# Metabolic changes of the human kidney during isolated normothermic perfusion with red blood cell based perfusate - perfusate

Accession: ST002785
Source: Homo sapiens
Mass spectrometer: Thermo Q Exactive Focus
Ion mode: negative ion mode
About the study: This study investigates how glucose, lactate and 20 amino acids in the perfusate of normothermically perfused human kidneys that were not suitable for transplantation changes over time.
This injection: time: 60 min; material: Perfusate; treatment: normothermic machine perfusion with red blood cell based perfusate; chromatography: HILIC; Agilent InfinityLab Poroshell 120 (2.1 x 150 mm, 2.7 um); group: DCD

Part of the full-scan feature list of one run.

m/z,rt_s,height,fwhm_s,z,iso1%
292.836,23,2.1e5,11,-,-
148.096,23,1.0e5,70,-,-
200.911,23,3.9e4,12,-,-
276.820,23,3.4e4,5,-,-
340.795,25,1.4e5,19,1,22
339.796,25,6.0e4,19,-,-
336.795,25,4.9e4,19,-,-
85.029,25,4.6e4,56,-,-
112.001,25,3.2e4,16,-,-
157.006,25,4.7e4,68,-,-
223.872,25,4.2e4,13,-,-
87.045,26,2.4e5,49,-,-
76.970,26,6.3e4,77,-,-
125.900,26,4.2e4,20,-,-
116.963,26,3.9e4,4,-,-
83.033,26,9.8e4,71,-,-
342.798,26,5.6e4,15,-,-
315.893,26,4.6e4,13,-,-
316.890,27,1.6e5,21,1,23
338.795,27,1.0e5,17,-,-
337.796,27,8.7e4,21,-,-
221.874,27,5.3e4,13,-,-
244.897,27,5.3e4,21,-,-
192.078,27,4.1e4,67,-,-
394.867,27,7.3e4,13,1,31
174.887,27,4.8e4,17,-,-
334.797,28,8.0e4,19,-,-
151.043,29,4.3e4,46,-,-
143.915,29,4.7e4,49,-,-
264.944,29,3.4e4,20,-,-
162.982,30,6.0e4,66,-,-
194.856,32,6.4e4,46,-,-
238.870,32,9.4e4,37,-,-
95.980,32,8.6e4,71,-,-
196.853,33,6.0e4,48,-,-
242.873,34,5.3e4,42,-,-
100.985,36,5.6e4,62,-,-
272.883,37,5.6e4,36,-,-
237.871,37,9.2e4,42,-,-
240.871,37,1.3e5,42,-,-
